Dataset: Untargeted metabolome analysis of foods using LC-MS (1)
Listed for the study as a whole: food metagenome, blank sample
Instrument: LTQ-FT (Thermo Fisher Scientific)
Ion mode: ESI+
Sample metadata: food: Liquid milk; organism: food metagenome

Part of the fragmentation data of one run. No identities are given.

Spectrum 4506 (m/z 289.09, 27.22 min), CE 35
strong (>30%): 126.9134 252.9576 271.1323 271.8380 280.0747
medium (5-30%): 165.1209 169.0225 170.8386 226.1135 243.1257 246.8658 260.8182

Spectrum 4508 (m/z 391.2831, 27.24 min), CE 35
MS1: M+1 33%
strong (>30%): 149.0435 280.1906 332.8882
medium (5-30%): 167.9726 261.1870 277.8845 278.7032 369.0586 373.6899

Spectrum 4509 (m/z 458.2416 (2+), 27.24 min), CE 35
strong (>30%): 449.4515 674.5203 713.5563
medium (5-30%): 203.1675 204.1820 225.0581 302.2930 392.2338 414.5675 440.6535 472.3198 675.4940 714.5693 802.6999

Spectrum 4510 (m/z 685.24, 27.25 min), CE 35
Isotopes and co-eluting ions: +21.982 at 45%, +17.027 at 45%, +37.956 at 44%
strong (>30%): 229.5879 339.0148 596.9039
medium (5-30%): 496.9918

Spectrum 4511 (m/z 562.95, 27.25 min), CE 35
strong (>30%): 389.6239

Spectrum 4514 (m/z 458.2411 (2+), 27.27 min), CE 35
strong (>30%): 203.1159 449.5196 713.5229 714.4017
medium (5-30%): 185.2636 441.0730 583.1923 674.4801 675.5361 695.8592 696.5449 697.7014
weak (<5%): 718.3682

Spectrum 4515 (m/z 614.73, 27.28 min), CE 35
strong (>30%): 567.8381 570.1041 587.0815

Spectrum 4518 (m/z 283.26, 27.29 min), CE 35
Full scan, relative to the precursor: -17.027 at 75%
strong (>30%): 242.0695 247.2940 264.7433
medium (5-30%): 94.9635 111.1349 140.8883 195.2451 205.2177 207.0389 213.0477 224.8882 229.1848 236.8519 241.0723

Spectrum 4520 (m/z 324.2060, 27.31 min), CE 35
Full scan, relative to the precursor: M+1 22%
strong (>30%): 268.0967
weak (<5%): 212.1345

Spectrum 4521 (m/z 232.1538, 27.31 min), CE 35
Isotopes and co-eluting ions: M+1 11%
strong (>30%): 84.9527 173.0152
weak (<5%): 211.7532

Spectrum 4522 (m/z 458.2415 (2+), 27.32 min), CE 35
strong (>30%): 203.1855 426.4397 441.1549 449.3849 674.3325 713.4048
medium (5-30%): 301.3224 302.0947 629.1630 675.5236 679.8046 738.4775
weak (<5%): 309.3770

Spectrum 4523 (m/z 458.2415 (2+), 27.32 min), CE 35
strong (>30%): 203.0522 449.2912 449.9998 674.2727 713.4506 714.5223
medium (5-30%): 242.0576 392.4458 398.4394 441.5274 472.3264 675.5941 696.8605 715.5274

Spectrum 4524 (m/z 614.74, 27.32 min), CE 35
strong (>30%): 304.0706 391.7635 434.0808 504.8005 553.4108 568.2199 577.9457 596.2408
medium (5-30%): 453.1757 523.1247 526.1142

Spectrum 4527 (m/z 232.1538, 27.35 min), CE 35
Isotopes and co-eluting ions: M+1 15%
strong (>30%): 84.8891 172.9778

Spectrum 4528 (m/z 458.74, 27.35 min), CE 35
strong (>30%): 203.1795 242.0588
medium (5-30%): 204.1669 208.9538 216.0650 225.0449 357.3494 368.1681 391.9626 397.0373 401.7032 402.3749 406.3819 427.4250

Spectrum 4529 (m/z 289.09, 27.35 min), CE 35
strong (>30%): 127.0582 271.0012 280.0077
medium (5-30%): 171.0264 179.1669 195.1358 210.9831 225.2215 229.0316 240.9954 243.1041 244.1995 248.0436
weak (<5%): 252.8328

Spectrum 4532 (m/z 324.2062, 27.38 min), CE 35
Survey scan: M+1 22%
strong (>30%): 268.2433

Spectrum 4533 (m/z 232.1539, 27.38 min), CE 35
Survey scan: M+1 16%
strong (>30%): 84.8898 172.9934

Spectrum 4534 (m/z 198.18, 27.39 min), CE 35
strong (>30%): 82.9784 92.9874 94.8791 97.0361 107.0384 156.8959 180.0647
medium (5-30%): 71.0735 73.0474 123.8842 125.0975 137.1429 153.1645 180.9321

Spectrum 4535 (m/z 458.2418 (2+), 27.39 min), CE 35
strong (>30%): 203.1367 449.4157 674.3894 713.5241
medium (5-30%): 225.0621 242.0133 399.3695 405.8948 440.8937 472.2378 614.4974 675.3177 714.5789 715.7064

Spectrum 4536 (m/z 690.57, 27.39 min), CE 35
strong (>30%): 443.0009

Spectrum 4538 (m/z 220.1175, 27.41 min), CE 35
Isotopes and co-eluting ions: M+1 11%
strong (>30%): 202.1028
medium (5-30%): 89.9657 174.1241 183.9846
weak (<5%): 116.0209

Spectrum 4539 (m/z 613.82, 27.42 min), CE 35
strong (>30%): 594.0478 595.1566

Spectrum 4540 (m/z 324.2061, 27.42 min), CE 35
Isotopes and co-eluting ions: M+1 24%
strong (>30%): 269.1583
medium (5-30%): 253.0596 258.7585 268.2457 270.8070 288.9646 307.0552

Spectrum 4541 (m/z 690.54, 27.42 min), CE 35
strong (>30%): 671.9385

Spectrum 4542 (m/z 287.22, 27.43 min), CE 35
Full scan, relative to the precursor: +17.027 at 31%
strong (>30%): 199.0075 269.0148 269.6978 271.8585
medium (5-30%): 100.9631 162.8677 174.9105 192.9238 223.1875 225.1905 243.1349 246.1208 275.2767 276.0596

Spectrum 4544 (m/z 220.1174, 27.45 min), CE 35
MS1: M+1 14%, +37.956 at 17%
strong (>30%): 89.9390 202.1261
medium (5-30%): 174.0663 184.0282
weak (<5%): 115.9120

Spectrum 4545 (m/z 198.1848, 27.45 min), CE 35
strong (>30%): 78.9512 96.8554 107.0265 120.9577 128.1144 157.0512 180.0198
medium (5-30%): 80.9253 83.0044 92.9029 100.0363 111.0099 114.1322 162.8677

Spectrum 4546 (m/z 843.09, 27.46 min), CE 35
strong (>30%): 817.1530
medium (5-30%): 745.1166

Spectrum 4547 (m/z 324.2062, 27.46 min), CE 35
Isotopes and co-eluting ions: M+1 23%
strong (>30%): 269.2383
medium (5-30%): 213.0731 268.1754 288.8890

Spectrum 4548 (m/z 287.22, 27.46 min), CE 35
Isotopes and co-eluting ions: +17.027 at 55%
strong (>30%): 224.9043 269.1721 270.1847 280.8149
medium (5-30%): 253.1077

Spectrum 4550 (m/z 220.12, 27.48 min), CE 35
strong (>30%): 202.0454
medium (5-30%): 89.9456 184.0190
weak (<5%): 115.9527 174.0637

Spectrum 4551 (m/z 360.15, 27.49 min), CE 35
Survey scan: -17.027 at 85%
strong (>30%): 262.2304 315.7942 342.9689
medium (5-30%): 145.9691 181.2228 242.1783 264.2838 295.0724 308.9589 311.2710 328.9940 332.2662

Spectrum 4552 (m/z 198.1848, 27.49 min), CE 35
strong (>30%): 69.0663 81.0016 83.0374 92.9857 99.9432 107.0213 110.8874 114.0347 121.1007 125.1033 128.0303 157.0849 163.0719 179.9423

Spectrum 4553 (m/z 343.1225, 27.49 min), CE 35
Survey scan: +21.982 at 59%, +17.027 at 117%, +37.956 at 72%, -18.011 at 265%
strong (>30%): 284.1986 301.8817 325.0006
medium (5-30%): 241.2605 283.1064 289.9147 306.9734 326.0135

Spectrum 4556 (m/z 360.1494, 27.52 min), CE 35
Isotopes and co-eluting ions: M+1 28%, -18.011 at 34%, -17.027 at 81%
strong (>30%): 262.1464 342.1449 343.1025
medium (5-30%): 162.8921 209.1114 253.3000 270.3227 273.8838 324.3027 324.9407

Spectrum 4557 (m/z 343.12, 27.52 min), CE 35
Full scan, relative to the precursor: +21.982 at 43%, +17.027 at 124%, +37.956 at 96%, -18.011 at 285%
strong (>30%): 307.0330 325.1616
medium (5-30%): 128.9949 158.0720 162.8824 192.9843 202.0956 207.1005 228.1067 251.2764 271.1686 281.0526 326.0296 334.7252

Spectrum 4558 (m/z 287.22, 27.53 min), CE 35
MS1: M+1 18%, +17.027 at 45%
strong (>30%): 269.0595 270.0773 280.9162
medium (5-30%): 121.0156 125.0023 160.9522 174.7969 183.0419 199.2522 203.2282 222.7635 225.0696 226.9005 259.3028

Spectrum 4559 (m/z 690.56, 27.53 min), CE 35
strong (>30%): 379.2740 594.8152 636.9357 668.3171
medium (5-30%): 589.0253 594.0769 617.7532 626.5717

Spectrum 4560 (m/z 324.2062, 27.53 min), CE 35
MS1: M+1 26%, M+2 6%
strong (>30%): 269.1839
medium (5-30%): 268.1482 271.0606 288.9040
weak (<5%): 307.0787

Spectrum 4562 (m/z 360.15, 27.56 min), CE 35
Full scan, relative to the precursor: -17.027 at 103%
strong (>30%): 262.3190 325.0597 342.8524
medium (5-30%): 213.0889 255.8843 272.2040 287.9766 300.9628 313.3156 314.2201 316.1296 328.9968 350.8393 354.0189

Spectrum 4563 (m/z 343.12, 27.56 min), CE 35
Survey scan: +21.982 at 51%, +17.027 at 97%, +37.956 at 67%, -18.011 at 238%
strong (>30%): 325.1562
medium (5-30%): 162.9817 180.9538 194.1126 222.8604 228.2848 228.9320 255.0225 277.0971 280.2105 290.0720 320.9011
weak (<5%): 139.0077

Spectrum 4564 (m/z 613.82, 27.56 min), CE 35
strong (>30%): 509.1103 524.0517 533.7722 565.0162 575.4575
medium (5-30%): 331.2420 414.2894 596.0561

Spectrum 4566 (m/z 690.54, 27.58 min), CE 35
strong (>30%): 461.0134 483.1746 577.3796 595.0821 636.3705 643.9611

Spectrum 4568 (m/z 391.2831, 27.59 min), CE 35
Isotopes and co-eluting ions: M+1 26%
strong (>30%): 148.9595 150.1519 166.8231 279.9053 373.9167 383.6816
medium (5-30%): 168.0961 278.8850 290.0786 312.0043 347.6970 351.0679 374.8148

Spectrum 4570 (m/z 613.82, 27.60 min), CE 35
strong (>30%): 539.0381
medium (5-30%): 292.1193

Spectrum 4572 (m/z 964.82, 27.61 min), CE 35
strong (>30%): 378.8082 946.5847

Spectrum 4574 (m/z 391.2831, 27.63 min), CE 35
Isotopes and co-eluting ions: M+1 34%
strong (>30%): 148.9526 149.8367 278.9428 279.9527
medium (5-30%): 167.9762 224.9887 260.9912 261.8314 317.0405 347.9141 356.4105 374.8882 383.2173 386.0848

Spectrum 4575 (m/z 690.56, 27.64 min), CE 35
strong (>30%): 365.6005 592.4793 646.8860 654.4017

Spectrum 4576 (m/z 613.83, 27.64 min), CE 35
strong (>30%): 493.4800
medium (5-30%): 515.2966

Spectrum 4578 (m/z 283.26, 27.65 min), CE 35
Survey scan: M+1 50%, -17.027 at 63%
strong (>30%): 265.1320
medium (5-30%): 84.9628 95.0337 96.8829 107.0692 110.9748 123.1494 148.8435 157.1153 204.9289 207.0184 225.1319 241.0906 241.8779

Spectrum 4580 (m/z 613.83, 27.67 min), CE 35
strong (>30%): 474.0692 575.8757 577.1670
medium (5-30%): 518.2758 525.1266

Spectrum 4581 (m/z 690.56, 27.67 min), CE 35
strong (>30%): 654.7495

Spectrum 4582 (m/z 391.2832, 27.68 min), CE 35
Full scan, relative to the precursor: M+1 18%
strong (>30%): 148.9762 167.1595 279.2103 280.1294
medium (5-30%): 150.0809 260.9507 288.8755 303.1985 362.2000 373.9849

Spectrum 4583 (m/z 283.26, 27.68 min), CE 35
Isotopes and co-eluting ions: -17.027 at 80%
strong (>30%): 265.2292
medium (5-30%): 94.9057 109.0038 127.0449 149.0027 156.0732 165.0617 219.0266 221.0684 237.1721 239.1713 242.0150 247.2958

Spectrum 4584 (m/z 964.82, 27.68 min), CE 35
strong (>30%): 302.6501

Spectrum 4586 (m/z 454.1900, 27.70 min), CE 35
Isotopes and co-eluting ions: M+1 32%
strong (>30%): 364.0272

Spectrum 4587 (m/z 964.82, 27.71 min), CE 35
strong (>30%): 601.1528
medium (5-30%): 838.4700

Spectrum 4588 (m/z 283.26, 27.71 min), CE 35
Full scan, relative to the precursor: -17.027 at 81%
strong (>30%): 265.2422
medium (5-30%): 100.9464 120.8533 135.0578 149.1227 167.1384 171.1383 177.1224 197.1182 209.1570 241.9541 267.1238
weak (<5%): 151.1082 274.1688

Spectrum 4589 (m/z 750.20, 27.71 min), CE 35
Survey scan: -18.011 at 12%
strong (>30%): 484.7121 737.8242 740.8760
medium (5-30%): 670.8110
